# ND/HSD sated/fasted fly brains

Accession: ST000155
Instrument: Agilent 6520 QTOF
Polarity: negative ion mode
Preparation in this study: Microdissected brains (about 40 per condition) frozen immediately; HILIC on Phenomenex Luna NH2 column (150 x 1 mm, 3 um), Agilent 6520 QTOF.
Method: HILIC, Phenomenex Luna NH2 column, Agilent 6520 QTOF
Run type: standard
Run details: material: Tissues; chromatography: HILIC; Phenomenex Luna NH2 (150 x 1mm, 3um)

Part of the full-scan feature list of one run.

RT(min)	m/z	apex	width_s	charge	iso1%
21.32	342.970	4.8e3	13	-	-
21.32	464.953	4.1e3	14	1	27
21.32	573.022	3.0e3	11	1	15
21.32	298.966	2.8e3	11	-	-
21.32	532.894	2.6e3	15	-	-
21.32	558.062	2.1e3	95	-	-
21.34	275.017	3.0e5	14	1	7
21.34	316.973	4.6e4	12	1	13
21.34	360.980	2.3e4	12	-	-
21.34	551.041	2.3e4	10	1	15
21.34	312.973	1.3e4	15	1	11
21.34	378.991	1.2e4	13	-	-
21.34	430.971	1.2e4	13	1	18
21.34	394.950	9.5e3	13	-	-
21.34	455.970	5.9e3	13	-	-
21.34	542.931	4.7e3	13	1	30
21.34	574.986	4.4e3	9	1	27
21.34	177.040	4.0e3	13	1	10
21.34	437.960	3.8e3	13	-	-
21.34	559.027	3.3e3	9	1	20
21.34	377.994	2.9e3	14	-	-
21.34	620.909	2.7e3	14	-	-
21.34	463.959	2.2e3	12	-	-
21.34	533.941	1.9e3	14	-	-
21.35	352.994	1.5e4	12	1	13
21.35	359.983	5.7e3	13	-	-
21.35	541.934	2.4e3	13	-	-
21.35	194.906	2.2e3	12	-	-
21.35	96.970	2.0e3	14	-	-
21.37	257.007	3.2e3	15	-	-
21.37	454.917	3.0e3	13	-	-
21.37	376.940	2.3e3	14	-	-
21.37	472.928	2.3e3	14	-	-
21.37	420.947	2.1e3	14	-	-
21.39	310.901	3.9e3	49	-	-
21.39	458.966	2.7e3	14	1	19
21.39	195.050	2.5e3	14	-	-
21.39	396.940	2.1e3	15	-	-
21.39	395.949	2.0e3	14	-	-
21.42	199.000	2.0e3	14	-	-
21.44	303.012	5.7e3	7	1	7
21.44	245.006	4.4e3	8	-	-
21.45	214.996	3.5e3	14	-	-
21.49	450.947	3.3e3	25	-	-
21.50	371.975	5.4e3	35	-	-
21.50	374.971	2.9e3	29	-	-
21.59	372.971	2.2e4	25	-	-
21.59	663.982	1.9e3	18	1	25
21.60	820.044	5.7e3	20	1	30
21.60	193.024	5.5e3	22	-	-
21.60	85.030	3.0e3	20	-	-
21.64	173.007	4.0e4	21	-	-
21.64	129.019	1.3e4	20	1	7
21.64	390.035	1.1e4	15	-	-
21.64	213.001	3.0e3	17	-	-
21.65	191.019	3.1e5	21	1	7
21.65	391.032	4.5e4	15	1	15
21.65	111.009	1.1e4	20	1	8
21.65	293.996	8.5e3	22	-	-
21.65	373.971	4.6e3	25	-	-
21.65	657.975	3.2e3	19	1	29
21.65	228.977	2.2e3	16	-	-
21.67	742.068	2.6e5	17	1	25
21.67	620.019	8.1e4	18	1	19
21.67	309.506	4.0e4	19	2	23
21.67	294.993	3.8e4	21	1	14
21.67	764.049	2.3e4	19	1	27
21.67	802.032	4.8e3	19	1	38
21.67	753.060	3.6e3	14	2	63
21.67	642.000	3.5e3	19	-	-
21.67	426.022	2.7e3	19	-	-
21.69	780.023	1.4e4	19	1	27
21.69	147.030	6.6e3	20	-	-
21.69	484.963	3.7e3	19	-	-
21.69	174.011	3.3e3	19	-	-
21.69	679.961	3.1e3	19	-	-
21.69	408.011	2.3e3	17	-	-
21.70	117.019	1.2e4	20	1	7
21.70	154.995	1.0e4	23	-	-
21.70	134.046	5.2e3	19	1	11
21.70	705.989	3.0e3	30	-	-
21.77	928.060	6.7e3	9	1	33
21.79	301.013	3.9e3	12	-	-
21.80	197.040	2.4e4	10	-	-
21.80	378.990	8.2e3	12	-	-
21.80	116.025	4.0e3	11	-	-
21.80	378.000	2.7e3	5	-	-
21.82	384.999	5.4e3	8	1	12
21.82	377.012	4.5e3	13	-	-
21.85	288.960	1.2e4	10	-	-
21.85	222.941	6.6e3	13	-	-
21.85	365.941	4.5e3	11	-	-
21.85	392.958	3.4e3	10	-	-
21.85	287.963	3.4e3	10	-	-
21.85	408.933	2.4e3	13	-	-
21.87	226.942	3.1e4	9	1	10
21.87	366.937	1.8e4	10	1	18
21.87	394.924	1.6e4	8	1	16
21.87	444.914	1.0e4	11	1	23
21.87	522.890	4.1e3	12	1	30
21.87	304.920	3.8e3	9	1	14
21.87	443.916	2.7e3	13	-	-
21.87	348.927	2.4e3	7	-	-
21.87	377.995	2.4e3	7	-	-
21.89	206.967	9.1e3	14	1	5
21.89	96.970	2.9e3	15	-	-
21.90	454.892	2.8e3	8	-	-
21.92	310.907	3.9e3	11	-	-
21.92	472.901	3.9e3	11	-	-
21.94	184.986	1.3e5	14	1	4
21.94	370.978	4.8e4	12	-	-
21.94	412.934	5.3e3	7	-	-
21.95	262.963	4.3e4	9	1	9
21.95	174.952	1.0e4	38	-	-
21.95	430.943	7.4e3	6	1	13
21.95	342.940	2.1e3	13	-	-
21.97	340.943	2.1e4	11	-	-
21.97	341.942	3.2e3	10	-	-
21.97	294.889	2.4e3	48	-	-
21.99	119.036	1.3e4	8	1	9
21.99	1040.037	1.2e4	4	-	-
21.99	418.916	6.9e3	13	1	19
22.00	274.882	2.1e3	21	-	-
22.02	496.894	2.4e3	16	1	29
22.05	352.968	2.8e3	10	-	-
22.07	194.938	3.1e3	58	-	-
22.15	324.929	2.4e3	21	-	-
22.15	286.909	2.2e3	20	-	-
22.17	426.903	4.4e3	15	1	31
22.19	166.975	6.0e4	15	1	10
22.19	78.960	2.1e4	15	-	-
22.19	148.964	1.5e4	16	1	11
22.19	376.913	8.7e3	11	1	31
22.20	334.957	2.5e4	13	1	22
22.20	436.880	4.7e3	12	1	35
22.20	348.925	2.9e3	17	-	-
22.22	226.942	1.9e4	17	1	16
22.22	394.924	1.1e4	10	-	-
22.24	244.952	2.8e4	18	1	15
22.24	504.881	2.3e3	16	-	-
22.24	188.956	2.0e3	14	-	-
22.25	156.938	1.4e4	19	-	-
22.29	322.929	1.8e4	20	1	22
22.29	234.917	6.3e3	34	-	-
22.29	138.931	2.8e3	15	-	-
22.29	478.884	2.8e3	29	1	33
22.30	400.906	7.6e3	23	1	29
22.37	210.916	3.0e3	66	-	-
22.39	270.881	2.1e3	45	-	-
22.40	286.912	2.6e3	19	-	-
22.54	208.934	2.2e3	22	-	-
22.74	525.980	2.9e3	16	-	-
22.74	737.929	2.2e3	16	-	-
22.74	660.954	2.0e3	16	-	-
22.75	607.972	4.5e3	14	1	33
22.75	589.961	2.8e3	13	1	34
22.77	503.999	7.9e4	13	1	19
22.77	581.976	2.8e4	15	1	23
22.77	448.004	2.4e4	16	1	14
22.77	346.056	6.0e3	16	1	17
22.77	853.051	4.2e3	9	1	26
22.77	563.964	4.2e3	14	1	24
22.77	158.926	3.5e3	15	-	-
22.79	426.023	4.8e5	15	1	12
22.79	463.978	1.8e4	15	1	15
22.79	485.987	8.2e3	14	1	23
22.79	291.083	7.1e3	23	1	15
22.79	659.953	5.7e3	15	-	-
22.79	685.950	4.4e3	13	1	34
22.79	529.994	2.5e3	13	1	23
22.79	541.954	2.1e3	16	-	-
22.79	340.939	2.1e3	27	-	-
22.80	408.011	4.1e3	16	1	13
22.80	440.873	3.8e3	37	1	38
22.80	467.978	2.7e3	14	1	20
22.89	293.893	3.2e3	13	-	-
22.94	270.882	2.4e3	34	-	-
22.95	210.920	3.3e3	41	-	-
23.12	476.928	2.4e3	15	-	-
23.14	440.885	4.3e3	12	-	-
23.15	424.951	2.7e3	11	-	-
23.15	362.937	2.6e3	11	1	21
23.15	502.926	2.1e3	15	-	-
23.15	380.933	2.1e3	5	-	-
23.15	596.850	2.0e3	8	-	-
23.17	338.989	9.7e4	14	1	7
23.17	398.955	2.0e4	12	1	14
23.17	458.921	1.2e4	13	1	19
23.17	345.008	5.6e3	16	-	-
23.17	536.897	5.1e3	13	1	21
23.19	360.970	1.0e4	15	1	10
23.19	376.944	7.5e3	16	-	-
23.19	312.900	3.0e3	50	1	22
23.22	343.996	2.1e3	73	-	-
23.37	208.935	2.7e3	51	-	-
23.42	286.912	3.4e3	32	-	-
23.42	259.921	1.9e3	106	-	-
23.45	194.938	3.4e3	56	-	-
23.47	1040.038	9.7e3	4	-	-
23.50	257.924	2.6e3	124	-	-
23.64	536.806	2.6e3	59	-	-
23.64	312.900	2.3e3	40	-	-
23.65	552.818	2.2e3	63	-	-
23.67	652.046	2.1e3	12	-	-
23.69	535.809	2.9e3	64	-	-
23.70	424.561	4.5e3	19	2	44
23.70	194.935	3.0e3	22	-	-
23.70	784.149	2.0e3	26	1	38
23.82	291.083	5.8e3	41	-	-
23.82	440.874	4.1e3	42	-	-
23.82	675.948	2.9e3	16	1	37
23.84	332.016	1.9e3	15	-	-
23.85	597.970	1.4e4	15	1	26
23.85	501.978	5.1e3	15	-	-
23.85	395.549	3.8e3	23	-	-
23.85	623.966	3.1e3	15	1	23
23.85	792.103	2.1e3	20	1	30
23.87	519.993	3.6e4	15	1	20
23.87	579.959	2.6e3	16	-	-
23.87	605.962	2.0e3	17	1	29
23.89	362.050	4.6e3	18	1	20
23.89	701.943	2.3e3	15	-	-
23.90	442.017	2.5e5	18	1	13
23.90	463.999	1.4e4	18	1	16
23.90	388.543	4.6e3	10	2	30
23.90	424.009	2.9e3	15	-	-
23.90	760.078	2.0e3	21	1	27
23.92	885.041	2.0e3	13	-	-
23.94	479.972	1.2e4	18	1	14
23.95	387.551	2.1e4	21	2	32
23.95	776.106	1.2e4	19	1	27
23.95	388.547	4.4e3	21	2	28
23.95	503.004	2.5e3	6	-	-
23.97	158.926	3.1e3	26	-	-
23.97	545.989	2.2e3	15	1	30
23.97	814.073	1.9e3	25	-	-
23.99	798.088	2.1e3	21	1	35
24.00	512.516	4.6e3	18	-	-
24.00	346.056	2.2e3	10	-	-
24.00	315.026	2.1e3	13	-	-
24.00	406.533	2.0e3	16	-	-
24.02	398.542	2.4e3	25	-	-
24.02	407.047	2.0e3	12	-	-
24.04	832.065	2.4e4	19	1	36
24.04	530.027	2.8e3	23	2	66
24.04	559.511	2.2e3	19	1	45
24.04	381.088	2.2e3	20	-	-
24.04	315.022	2.2e3	16	2	22
24.04	380.544	2.0e3	19	-	-
24.04	494.531	2.0e3	13	1	40
24.04	485.527	1.9e3	21	-	-
24.05	472.528	1.5e4	19	1	29
24.05	928.050	7.5e3	19	1	47
24.05	407.548	5.8e3	18	1	22
24.05	673.063	4.5e3	18	1	27
24.05	461.054	3.4e3	17	-	-
24.05	541.996	2.6e3	15	2	57
24.05	346.054	2.5e3	23	-	-
24.05	524.514	2.2e3	16	-	-
24.05	513.017	2.0e3	17	-	-
24.07	403.556	3.6e5	17	2	29
24.07	808.118	3.5e5	16	1	28
24.07	433.539	2.4e4	19	2	34
24.07	830.098	1.9e4	19	1	31
24.07	850.073	1.8e4	19	1	34
24.07	511.516	1.5e4	19	2	44
24.07	134.047	1.2e4	18	1	8
24.07	910.040	7.2e3	18	1	42
24.07	728.150	6.5e3	17	1	29
24.07	502.513	6.1e3	20	1	35
24.07	490.538	5.7e3	19	2	49
24.07	408.019	3.9e3	20	1	19
24.07	336.028	3.5e3	20	-	-
24.07	481.532	2.5e3	19	2	58
24.07	272.956	2.3e3	23	-	-
24.07	1006.028	2.1e3	16	-	-
24.07	211.000	2.1e3	22	-	-
24.07	509.517	2.0e3	17	1	41
24.09	414.547	2.3e4	17	2	27
24.09	422.534	1.4e4	17	2	42
24.09	846.072	1.2e4	18	1	31
24.09	520.522	6.4e3	20	1	39
24.09	550.505	4.2e3	20	2	54
24.09	501.527	2.3e3	20	-	-
24.09	344.034	2.2e3	20	-	-
24.10	473.029	6.1e3	21	-	-
24.10	399.099	3.3e3	20	1	28
24.10	868.055	3.0e3	20	1	34
24.12	529.526	4.7e3	21	-	-
24.12	541.501	3.8e3	22	-	-
24.17	453.535	3.0e3	21	-	-
24.20	371.539	8.9e3	12	2	28
24.20	744.082	8.0e3	28	1	32
24.24	766.106	6.8e3	32	1	28
24.24	656.792	2.6e3	96	-	-
24.25	312.897	2.5e3	14	-	-
24.44	382.550	1.1e4	41	-	-
24.44	233.924	3.9e3	33	-	-
24.44	270.881	2.8e3	80	-	-
24.49	184.985	9.6e3	13	-	-
24.50	383.052	3.7e3	36	2	45
24.59	214.915	1.9e3	11	-	-
24.67	214.913	2.3e3	45	-	-
24.72	132.936	2.8e3	415	-	-
24.72	318.887	2.3e3	41	-	-
24.75	312.901	2.8e3	52	-	-
24.92	270.881	3.3e3	95	-	-
24.95	288.910	2.1e3	79	-	-
24.95	380.906	2.0e3	68	-	-
25.09	318.888	2.1e3	29	-	-
25.32	966.999	2.1e3	228	-	-
25.42	194.938	4.0e3	216	-	-
25.42	259.921	2.3e3	117	-	-
25.45	210.919	4.0e3	145	-	-
25.47	192.903	2.5e3	253	-	-
25.59	406.543	3.0e3	19	-	-
25.65	286.912	3.8e3	106	-	-
25.79	254.906	1.9e3	109	-	-
25.99	477.840	2.0e3	137	-	-
26.02	119.036	1.3e4	4	1	7
26.02	577.819	3.2e3	220	-	-
26.05	638.783	3.0e3	138	-	-
26.09	291.083	7.0e3	30	1	18
26.10	346.055	3.0e3	18	1	18
26.10	408.011	2.7e3	15	-	-
26.10	566.952	2.4e3	17	-	-
26.12	448.003	6.7e3	19	1	16
26.12	517.851	3.3e3	239	-	-
26.12	587.939	2.9e3	17	1	29
26.12	682.791	2.3e3	36	-	-
26.12	499.842	2.0e3	132	-	-
26.14	527.969	1.6e4	18	1	15
26.14	543.943	1.5e4	18	1	15
26.14	643.930	4.9e3	12	1	26
26.14	503.998	3.0e3	16	1	29
26.15	505.988	1.8e5	15	1	13
26.15	426.022	3.9e4	18	1	15
26.15	547.944	1.5e4	13	1	16
26.15	565.950	1.3e4	14	-	-
26.15	583.964	3.9e3	15	1	18
26.15	548.944	3.6e3	9	-	-
26.17	518.849	7.6e3	230	1	42
26.17	661.941	6.3e3	14	1	23
26.17	234.921	5.1e3	69	-	-
26.17	500.839	3.9e3	233	1	43
26.19	578.816	7.7e3	233	1	42
26.19	294.889	4.0e3	159	-	-
26.19	158.925	3.9e3	15	-	-
26.19	760.767	1.9e3	50	-	-
26.24	656.792	2.8e3	127	-	-
26.24	580.814	2.7e3	147	-	-
26.24	533.809	2.0e3	14	-	-
26.34	1040.041	9.3e3	4	-	-
26.44	258.921	1.0e4	154	-	-
26.75	186.976	1.9e3	51	-	-
26.85	270.882	2.8e3	49	-	-
26.90	260.920	1.9e3	76	-	-
26.92	552.818	2.9e3	331	-	-
26.94	214.914	2.7e3	209	-	-
26.95	430.835	3.0e3	247	-	-
26.95	259.921	2.4e3	64	-	-
26.95	490.801	2.0e3	284	-	-
26.97	210.922	4.2e3	29	-	-
26.99	155.947	6.8e3	232	-	-
27.00	156.946	5.4e3	234	-	-
27.02	274.881	5.0e3	224	-	-
27.04	233.924	4.9e3	248	-	-
27.07	173.958	1.0e4	232	-	-
27.07	440.872	5.9e3	247	1	36
27.09	416.873	1.9e3	260	-	-
27.12	439.876	2.7e3	176	-	-
27.14	225.010	9.3e3	14	2	23
27.14	234.921	4.9e3	48	-	-
27.15	172.958	9.0e4	241	-	-
27.15	154.947	6.3e4	236	-	-
27.15	336.898	4.5e4	254	1	23
27.15	232.924	3.0e4	291	-	-
27.15	136.937	1.7e4	227	-	-
27.15	258.921	1.3e4	94	-	-
27.15	335.902	1.0e4	242	-	-
27.15	310.902	1.0e4	201	-	-
27.15	257.924	3.4e3	239	-	-
27.15	318.888	3.4e3	122	-	-
27.15	270.881	3.0e3	122	-	-
27.17	397.865	9.7e3	321	-	-
27.17	398.863	7.0e3	323	1	20
27.17	352.858	6.0e3	258	-	-
27.17	412.824	5.8e3	327	-	-
27.17	380.905	2.7e3	45	-	-
27.17	196.905	2.0e3	58	-	-
27.17	137.936	2.0e3	227	-	-
27.19	235.181	2.3e3	27	-	-
27.20	414.874	7.6e3	314	-	-
27.22	396.865	2.9e4	351	-	-
27.22	292.891	2.3e4	219	-	-
27.22	370.868	6.2e3	234	-	-
27.22	294.889	4.5e3	52	1	22
27.22	314.026	4.0e3	8	2	56
27.22	312.902	4.0e3	199	-	-
27.22	291.084	2.6e3	39	-	-
